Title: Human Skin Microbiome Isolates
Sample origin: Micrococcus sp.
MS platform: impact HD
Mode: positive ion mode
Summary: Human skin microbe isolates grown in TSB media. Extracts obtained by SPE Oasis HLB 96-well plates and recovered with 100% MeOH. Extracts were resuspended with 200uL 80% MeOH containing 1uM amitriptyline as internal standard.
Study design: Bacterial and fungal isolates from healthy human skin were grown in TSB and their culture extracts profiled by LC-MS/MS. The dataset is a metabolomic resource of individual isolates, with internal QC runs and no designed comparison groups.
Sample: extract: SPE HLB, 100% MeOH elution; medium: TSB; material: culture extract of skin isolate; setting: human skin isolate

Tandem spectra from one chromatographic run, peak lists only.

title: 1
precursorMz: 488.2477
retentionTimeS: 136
productMz: [70.032,86.029,104.023,120.055,127.061,129.077,130.024,143.058,147.053,171.055,183.129,201.087,211.125,217.116,229.086,244.114,245.114,260.148,341.172,342.175,357.204,488.249]
ab: [45,22,32,47,24,26,29,22,68,26,60,24,20,58,17,100,44,19,77,48,35,17]

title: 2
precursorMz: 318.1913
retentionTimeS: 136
productMz: [70.031,72.048,84.015,84.050,86.066,110.043,112.061,114.064,120.054,129.077,136.051,143.059,159.091,160.092,175.098,181.076,187.088,300.157]
ab: [4,11,6,6,11,9,3,23,3,12,7,3,100,5,4,7,4,5]

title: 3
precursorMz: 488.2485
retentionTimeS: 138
productMz: [70.032,86.029,86.065,104.024,120.055,127.061,129.077,130.025,147.053,171.056,183.129,201.087,211.127,217.117,229.083,244.115,245.114,260.145,341.172,342.175,357.204,488.250]
ab: [42,20,18,32,49,26,32,29,88,28,93,40,23,59,35,100,47,33,85,57,33,34]

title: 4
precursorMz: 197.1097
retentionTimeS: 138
productMz: [70.031,72.047,98.031,98.947,100.047,112.000,116.958,124.086,124.993,126.052,130.980,132.934,134.980,141.116,150.945,153.041,154.051,155.007,155.056,167.002,169.113,197.109]
ab: [36,12,35,22,9,9,14,48,14,7,6,21,6,13,17,22,100,6,7,7,18,49]

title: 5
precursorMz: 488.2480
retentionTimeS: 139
productMz: [70.032,86.065,104.025,120.054,127.062,129.076,130.024,147.053,171.055,181.077,183.129,201.087,211.125,217.117,229.084,244.114,245.115,260.147,341.173,342.175,357.203,488.249]
ab: [52,20,37,59,20,46,30,83,22,24,81,36,26,48,33,100,42,32,75,57,41,20]

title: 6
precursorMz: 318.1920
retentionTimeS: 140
productMz: [70.031,72.048,84.049,86.066,110.044,114.064,115.065,129.078,159.091,160.093]
ab: [5,15,7,6,12,20,3,11,100,3]

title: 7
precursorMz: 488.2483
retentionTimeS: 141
productMz: [70.032,86.066,104.025,120.055,127.060,129.078,130.025,147.053,155.058,171.055,183.129,201.087,211.126,217.116,229.084,244.114,245.116,260.147,341.172,342.174,357.204,488.248]
ab: [50,25,33,50,22,26,36,92,25,21,90,35,35,44,27,100,33,29,55,41,35,31]

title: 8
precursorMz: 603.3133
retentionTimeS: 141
productMz: [70.032,136.051,147.053,169.112,197.110,227.086,233.112,244.114,245.117,261.109,360.183,407.187,504.242,603.313]
ab: [5,9,15,12,19,7,7,100,14,7,5,10,6,21]

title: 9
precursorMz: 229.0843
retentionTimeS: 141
productMz: [70.031,84.013,122.998,124.993,125.045,134.998,136.996,143.049,146.035,153.080,158.074,168.057,181.077,182.080,183.072,229.082]
ab: [5,7,4,6,48,7,4,8,4,12,9,4,100,7,30,4]

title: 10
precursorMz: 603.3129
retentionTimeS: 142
productMz: [70.032,136.051,147.053,169.113,197.110,198.112,227.087,233.112,244.114,245.118,261.110,360.184,407.186,504.242,603.312]
ab: [7,11,18,13,18,3,5,8,100,14,6,4,8,5,16]

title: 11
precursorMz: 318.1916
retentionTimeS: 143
productMz: [70.032,72.048,84.050,86.066,87.024,110.043,114.064,129.077,156.055,159.091,160.093]
ab: [7,13,7,7,6,8,19,6,3,100,5]

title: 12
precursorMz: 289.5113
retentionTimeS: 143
productMz: [70.031,72.048,84.013,84.050,86.065,110.043,112.061,115.061,120.054,129.077,130.062,130.081,136.052,147.088,157.083,181.079,183.130,194.110,195.093,237.118,254.145,271.177]
ab: [16,20,10,25,17,18,11,6,14,100,13,10,6,10,8,9,6,9,24,6,16,7]

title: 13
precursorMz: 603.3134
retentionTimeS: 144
productMz: [70.032,130.025,136.051,147.053,169.113,197.110,227.087,233.112,244.114,245.117,261.110,360.182,407.186,504.241,603.313]
ab: [5,3,10,18,14,18,6,7,100,14,5,4,10,5,19]

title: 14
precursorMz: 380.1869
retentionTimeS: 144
productMz: [70.031,84.013,84.049,110.043,112.058,129.077,130.025,136.052,147.053,171.056,173.108,183.102,183.129,200.131,213.070,227.097,255.096,272.122,273.124,315.166,375.173,376.175]
ab: [20,17,9,9,10,18,59,8,36,9,9,11,15,8,10,11,20,100,13,55,44,9]

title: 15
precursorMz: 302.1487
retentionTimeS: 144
productMz: [70.032,72.048,84.013,86.066,110.044,115.060,120.054,126.030,129.076,130.024,136.051,137.051,147.052,169.112,170.115,197.109,198.112,227.085,233.112,234.115,244.114,261.110]
ab: [71,20,21,8,9,15,11,9,23,70,100,7,35,77,7,93,9,40,65,8,49,18]

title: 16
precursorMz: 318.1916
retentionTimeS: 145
productMz: [70.033,72.047,84.013,84.049,86.066,87.023,102.063,110.043,112.059,114.064,115.065,120.055,129.077,130.037,136.052,146.037,156.054,159.090,160.094,175.099,185.083,187.089]
ab: [9,17,7,11,12,7,5,28,7,23,5,16,22,5,7,7,9,100,8,7,6,5]

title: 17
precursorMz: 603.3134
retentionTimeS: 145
productMz: [70.032,130.024,136.051,147.053,169.112,197.110,227.087,233.112,244.114,245.117,261.110,360.183,407.185,504.242,603.313]
ab: [5,3,9,18,14,19,6,7,100,15,6,4,9,5,18]

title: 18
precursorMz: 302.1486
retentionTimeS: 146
productMz: [70.032,72.048,84.013,84.050,86.066,110.042,115.059,129.077,130.025,136.051,137.051,147.053,159.071,169.112,197.110,198.109,227.086,233.112,234.115,236.123,244.114,261.109]
ab: [71,16,28,6,8,8,11,9,47,100,10,41,7,90,95,8,41,78,11,7,51,25]

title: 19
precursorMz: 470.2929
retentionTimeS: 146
productMz: [70.032,86.029,86.065,110.043,115.059,120.054,127.061,129.077,130.025,143.058,143.094,147.053,155.059,171.055,183.129,184.133,203.083,211.126,226.102,260.146,357.204,470.293]
ab: [34,10,14,9,8,9,13,21,21,12,9,51,18,18,100,18,10,62,9,30,45,19]

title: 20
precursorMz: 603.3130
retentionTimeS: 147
productMz: [70.032,130.025,136.051,147.053,169.112,197.110,227.087,233.112,244.114,245.117,261.109,360.182,407.186,504.242,603.313]
ab: [6,3,10,18,15,18,6,7,100,14,5,4,8,5,17]

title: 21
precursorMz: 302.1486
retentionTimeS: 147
productMz: [70.032,72.048,84.013,98.030,110.044,115.059,126.030,129.077,130.024,136.051,137.051,147.053,159.070,169.112,170.114,197.109,198.109,227.086,233.112,234.116,244.114,261.110]
ab: [83,22,27,9,8,10,8,11,56,91,12,34,9,100,8,78,7,36,77,10,40,26]

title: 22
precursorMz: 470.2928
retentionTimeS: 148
productMz: [70.032,86.029,86.066,115.059,120.055,127.061,129.077,130.024,136.052,143.058,147.053,155.059,171.055,183.129,184.132,211.127,212.128,260.146,261.149,357.203,358.207,470.293]
ab: [17,7,17,7,5,13,13,16,6,8,54,14,8,100,15,67,12,26,6,41,8,18]

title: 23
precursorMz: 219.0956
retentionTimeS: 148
productMz: [91.024,93.040,98.946,103.025,113.007,116.961,118.039,120.054,121.057,128.033,129.044,130.040,134.971,146.072,174.071]
ab: [10,3,16,19,9,5,4,100,8,8,7,5,3,16,3]

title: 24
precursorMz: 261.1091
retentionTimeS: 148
productMz: [68.016,70.032,84.049,86.029,91.023,98.946,103.027,110.044,116.043,116.959,120.054,121.057,129.077,130.975,134.974,136.051,158.073,160.091,170.046,170.075,187.103,215.099]
ab: [4,8,7,10,5,13,12,11,10,6,100,7,4,3,6,5,4,9,15,5,10,5]

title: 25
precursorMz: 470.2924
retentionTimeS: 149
productMz: [70.032,86.029,86.066,110.043,115.059,127.061,129.076,130.025,143.057,143.094,147.053,155.058,171.055,183.129,184.134,189.068,211.126,212.129,260.147,357.204,358.206,470.294]
ab: [23,10,22,6,8,13,19,17,6,6,55,10,11,100,12,10,49,10,24,33,6,14]

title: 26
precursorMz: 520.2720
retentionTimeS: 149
productMz: [70.031,86.029,86.065,101.042,115.059,127.061,129.077,136.050,143.057,155.059,171.056,182.061,183.129,184.132,189.066,211.126,242.135,247.093,292.117,293.103,310.128,339.193]
ab: [35,18,22,14,15,24,31,24,20,21,26,27,100,14,13,31,14,29,81,57,26,14]

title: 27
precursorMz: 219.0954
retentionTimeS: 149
productMz: [91.025,98.946,103.025,104.029,105.040,113.007,116.959,118.039,120.054,121.058,128.033,129.044,134.972,146.073]
ab: [14,14,19,3,5,11,7,4,100,4,13,5,4,18]

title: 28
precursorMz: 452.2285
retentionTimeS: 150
productMz: [70.032,84.050,86.030,86.065,110.043,115.060,127.061,129.077,133.036,143.057,143.094,155.059,169.114,171.056,181.077,183.129,189.067,240.117,245.080,279.123,294.147,358.171]
ab: [39,23,23,34,14,22,30,100,72,24,32,38,16,25,21,18,30,28,49,16,14,17]

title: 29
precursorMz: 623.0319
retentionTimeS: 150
productMz: [155.059,171.055,269.924,287.936,289.931,290.916,291.925,331.943,333.940,351.951,353.948,393.963,413.970,415.966,455.982,457.980,475.989,477.985,540.004,541.006,558.015,623.032]
ab: [5,5,5,5,7,5,5,14,5,9,5,25,16,12,21,7,23,35,100,9,31,91]

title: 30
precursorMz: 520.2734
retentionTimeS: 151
productMz: [70.032,86.065,101.042,115.060,127.061,129.077,136.051,143.094,155.059,171.055,182.061,183.129,184.133,211.126,242.135,247.093,292.118,293.101,294.104,310.129,339.192,520.271]
ab: [28,17,13,11,13,18,20,10,16,21,32,100,12,34,12,38,80,49,11,22,21,10]

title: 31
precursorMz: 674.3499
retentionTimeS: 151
productMz: [70.032,147.053,227.086,233.113,244.114,245.117,261.109,268.152,407.185,504.241,505.246]
ab: [3,10,4,13,100,15,8,4,5,18,6]

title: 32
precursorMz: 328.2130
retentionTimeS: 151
productMz: [70.031,72.048,84.015,84.049,86.067,110.044,119.023,120.055,129.078,136.051,156.055,169.114,183.129,229.138,230.142]
ab: [27,5,3,5,4,12,3,6,9,11,3,4,4,100,6]

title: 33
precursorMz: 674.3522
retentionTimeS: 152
productMz: [70.032,147.053,227.086,233.113,244.114,245.117,261.109,268.153,407.187,504.242,505.245]
ab: [3,11,4,14,100,14,7,5,4,17,5]

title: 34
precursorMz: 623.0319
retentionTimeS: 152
productMz: [155.059,171.056,217.102,287.936,289.931,312.180,329.949,331.945,351.951,353.946,393.964,411.254,413.970,415.967,455.983,457.979,475.990,477.986,540.004,541.008,558.016,623.032]
ab: [5,6,7,4,7,5,5,11,8,5,22,6,15,15,20,6,23,36,100,9,32,96]

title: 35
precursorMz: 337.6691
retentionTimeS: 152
productMz: [70.032,72.048,84.013,115.059,129.076,130.025,136.051,143.094,144.097,147.053,148.055,169.076,171.091,227.086,233.112,234.116,244.114,245.118,261.109]
ab: [24,16,6,5,4,27,21,69,4,53,3,3,12,20,46,6,100,8,16]

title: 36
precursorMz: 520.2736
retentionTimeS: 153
productMz: [70.032,86.029,86.065,110.044,115.059,120.054,127.062,129.076,136.052,143.058,155.059,171.055,183.129,187.088,189.067,211.126,226.103,238.103,244.115,247.092,292.117,293.102]
ab: [66,49,43,31,44,46,54,99,25,48,57,79,100,26,38,34,31,27,30,28,54,31]

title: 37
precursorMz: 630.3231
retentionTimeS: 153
productMz: [70.032,129.077,147.053,169.112,183.129,197.110,211.127,217.102,240.118,244.114,245.117,294.169,310.201,312.181,318.155,369.184,387.195,391.191,411.253,627.370,628.373,630.325]
ab: [7,9,17,10,10,19,14,30,7,100,16,9,8,21,16,8,7,9,25,15,7,24]

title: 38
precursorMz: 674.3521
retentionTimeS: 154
productMz: [70.032,147.053,227.086,233.113,244.114,245.117,261.109,268.152,407.186,504.242,505.245]
ab: [3,13,4,15,100,13,7,5,5,16,5]

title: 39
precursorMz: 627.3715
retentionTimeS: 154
productMz: [70.032,129.077,147.053,169.112,183.129,197.110,211.126,217.101,244.114,245.116,292.190,294.170,310.200,312.181,318.155,391.191,393.241,411.253,412.256,528.300,624.034,627.370]
ab: [8,9,18,18,16,35,21,52,100,10,9,12,13,38,26,9,10,44,11,9,10,32]

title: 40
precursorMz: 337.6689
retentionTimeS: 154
productMz: [70.032,72.048,84.013,84.050,86.066,110.044,115.059,120.054,129.077,130.024,136.052,143.094,144.098,147.053,156.054,171.092,227.087,233.112,234.115,244.114,245.117,261.109]
ab: [31,19,10,6,7,16,7,8,20,33,25,65,7,60,8,10,22,42,9,100,9,15]

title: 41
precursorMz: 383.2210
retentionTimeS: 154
productMz: [70.032,84.049,86.029,86.066,110.044,116.044,120.055,127.061,128.065,129.076,136.052,155.059,156.061,171.054,183.130,215.121,240.154,268.152]
ab: [13,4,3,7,8,7,5,88,7,6,4,100,6,3,4,13,5,4]

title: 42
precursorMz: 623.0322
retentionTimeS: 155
productMz: [70.032,169.113,183.129,197.109,211.127,217.101,294.169,312.181,318.155,331.945,351.951,393.964,411.254,413.971,415.967,455.982,475.990,477.985,540.004,541.006,558.016,623.032]
ab: [7,9,10,15,11,25,7,17,12,13,9,22,21,13,14,19,21,39,100,10,32,97]

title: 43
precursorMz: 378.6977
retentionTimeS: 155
productMz: [70.032,84.049,86.065,110.044,120.055,127.061,129.077,155.059,166.040,176.098,184.088,209.075,223.138,224.159,226.103,234.107,235.104,251.136,252.153,263.125,264.128,339.194]
ab: [29,33,10,94,26,24,78,27,43,11,12,22,17,13,18,25,15,43,11,100,16,14]

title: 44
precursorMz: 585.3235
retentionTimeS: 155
productMz: [70.032,101.042,115.060,129.077,148.037,155.059,169.113,171.055,197.110,198.106,214.138,226.102,227.106,261.131,325.176,339.193,371.184,438.264,469.227,486.252,487.255,585.323]
ab: [14,17,14,11,18,10,22,19,30,25,11,100,14,9,28,28,15,15,11,53,15,40]

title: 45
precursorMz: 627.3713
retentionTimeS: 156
productMz: [70.032,86.029,127.061,129.077,143.057,155.059,169.112,171.055,183.129,189.067,197.109,211.127,217.101,244.114,294.170,312.181,318.154,393.243,411.255,528.300,624.034,627.370]
ab: [30,25,22,31,22,41,38,47,36,24,62,39,100,97,30,60,48,20,91,20,64,59]

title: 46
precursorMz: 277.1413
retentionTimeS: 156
productMz: [70.031,84.013,86.065,91.024,98.946,107.021,110.043,114.064,119.022,120.055,121.038,129.076,130.025,135.042,136.051,137.054,147.054,148.053,171.092,183.129,204.120,211.127]
ab: [10,4,8,10,6,66,4,6,18,14,9,5,6,4,100,6,4,5,15,7,17,6]

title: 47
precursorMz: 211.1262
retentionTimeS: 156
productMz: [70.032,86.066,98.031,111.999,114.065,126.053,127.061,138.103,153.043,154.051,155.057,155.132,166.101,167.039,183.129,194.100,211.126]
ab: [32,24,25,4,12,4,4,52,13,100,8,16,3,4,27,4,44]

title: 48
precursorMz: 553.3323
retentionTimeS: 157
productMz: [70.032,130.025,147.053,169.113,183.129,211.126,212.130,227.086,244.114,245.117,310.201,343.188,553.332]
ab: [6,4,21,4,16,24,4,6,100,15,4,3,9]

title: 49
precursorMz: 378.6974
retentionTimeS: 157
productMz: [70.032,84.050,110.044,120.054,129.077,166.040,176.098,178.113,209.074,221.123,223.138,226.102,234.108,235.105,244.114,251.135,263.125,264.128,336.157,339.193,351.241,364.164]
ab: [20,26,76,17,80,38,9,8,12,9,21,17,23,14,14,38,100,16,11,12,7,10]

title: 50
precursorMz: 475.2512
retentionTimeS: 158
productMz: [70.032,84.049,86.065,115.059,116.044,129.077,133.036,136.051,155.059,157.111,169.112,171.056,189.068,197.110,198.111,233.113,234.116,261.109,262.113,279.121,360.183,376.178]
ab: [41,13,27,12,26,30,12,59,9,16,63,13,16,63,11,100,15,51,11,34,14,18]

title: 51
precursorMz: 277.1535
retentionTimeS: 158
productMz: [70.032,72.048,84.013,86.066,98.031,115.060,120.054,126.029,130.025,136.051,147.053,151.099,166.065,169.112,183.129,184.132,197.110,211.126,212.129,227.086,244.114,264.193]
ab: [69,5,21,32,13,10,21,7,54,5,33,5,6,46,90,7,14,100,8,30,40,12]

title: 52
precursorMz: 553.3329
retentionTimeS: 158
productMz: [70.032,130.025,147.053,169.112,183.129,197.110,211.127,212.130,227.086,244.114,245.117,310.202,553.332]
ab: [7,5,24,4,18,3,26,4,7,100,14,4,9]

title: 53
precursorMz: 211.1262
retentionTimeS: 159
productMz: [70.032,86.065,98.031,111.998,114.065,126.054,127.060,137.047,138.103,139.108,153.043,154.051,155.058,155.132,166.101,183.130,194.098,211.127]
ab: [36,26,28,4,11,3,6,6,52,4,14,100,6,17,3,28,8,40]

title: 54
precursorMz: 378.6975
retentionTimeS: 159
productMz: [70.032,84.049,110.043,120.054,129.077,166.039,176.097,178.114,209.074,221.123,223.139,226.102,234.108,235.103,244.114,251.135,263.125,264.128,336.157,339.192,351.241,364.168]
ab: [23,35,86,22,87,39,13,10,12,8,20,16,24,13,13,44,100,16,11,11,9,10]

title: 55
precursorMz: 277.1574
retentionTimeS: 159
productMz: [70.032,84.013,86.065,98.031,115.059,120.054,121.057,126.029,130.024,131.025,147.053,149.035,166.064,169.112,183.129,186.071,197.108,211.126,227.085,231.096,244.113,264.195]
ab: [31,26,19,4,5,100,6,5,18,4,10,4,29,24,37,7,4,42,9,9,13,5]

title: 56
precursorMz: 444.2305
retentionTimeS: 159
productMz: [70.032,84.050,86.066,110.043,120.054,127.061,129.077,133.036,136.051,153.079,155.058,169.112,197.109,201.087,212.084,229.086,229.138,246.130,326.162,343.188,399.200,442.260]
ab: [41,27,40,17,18,22,88,69,20,19,25,31,18,43,67,54,19,35,26,100,21,35]

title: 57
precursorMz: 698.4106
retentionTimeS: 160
productMz: [70.032,143.094,171.092,183.129,199.090,211.126,212.130,215.121,217.101,218.104,226.103,268.152,294.169,312.181,313.184,318.155,383.221,482.293,483.297,510.288,528.300,529.303]
ab: [9,8,12,43,11,56,7,9,66,8,7,23,21,100,19,43,16,22,7,7,50,15]

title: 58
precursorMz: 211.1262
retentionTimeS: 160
productMz: [70.032,72.011,86.066,98.031,110.036,114.064,125.044,126.053,127.061,137.047,138.103,139.106,153.043,154.051,155.056,155.131,166.101,183.129,194.098,211.126]
ab: [69,13,17,31,4,38,3,4,8,5,80,3,17,100,6,18,16,31,8,74]

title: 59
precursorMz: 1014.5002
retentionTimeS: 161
productMz: [245.080,358.172,369.170,514.268,549.266,582.323,613.268,646.324,647.327,658.285,662.352,698.358,726.351,727.352,783.373,882.445,883.445,950.501,951.503,997.475,998.479,1014.498]
ab: [6,4,2,3,3,5,6,15,4,2,4,3,10,3,3,9,4,11,6,6,3,100]

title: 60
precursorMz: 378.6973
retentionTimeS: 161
productMz: [70.032,84.049,86.065,110.044,120.054,129.077,136.052,143.094,166.040,209.076,211.126,215.122,223.138,224.158,226.101,231.106,234.110,235.105,244.113,251.137,263.125,339.193]
ab: [34,40,14,95,38,100,17,16,37,22,21,15,24,16,21,15,19,23,18,42,83,14]

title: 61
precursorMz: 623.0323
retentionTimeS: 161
productMz: [70.032,127.061,129.077,155.059,171.056,244.115,289.931,331.944,351.951,353.946,373.955,393.964,413.971,415.967,455.983,457.977,475.990,477.985,540.004,541.007,558.015,623.031]
ab: [5,5,5,6,8,5,6,11,8,5,5,23,14,14,22,6,24,39,100,10,31,92]

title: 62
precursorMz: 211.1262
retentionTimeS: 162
productMz: [70.032,71.035,72.011,86.066,98.031,110.034,114.064,126.053,127.061,138.104,139.108,140.027,153.044,154.051,155.057,155.132,166.101,167.040,183.129,185.051,194.099,211.127]
ab: [89,4,15,11,27,6,71,5,5,88,7,4,8,78,5,10,17,13,26,6,15,100]

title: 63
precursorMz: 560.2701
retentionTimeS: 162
productMz: [70.032,120.055,129.078,141.078,169.076,170.079,217.116,245.098,246.102,298.143,316.155,392.174,560.269]
ab: [7,14,3,27,41,4,8,100,13,4,7,9,8]
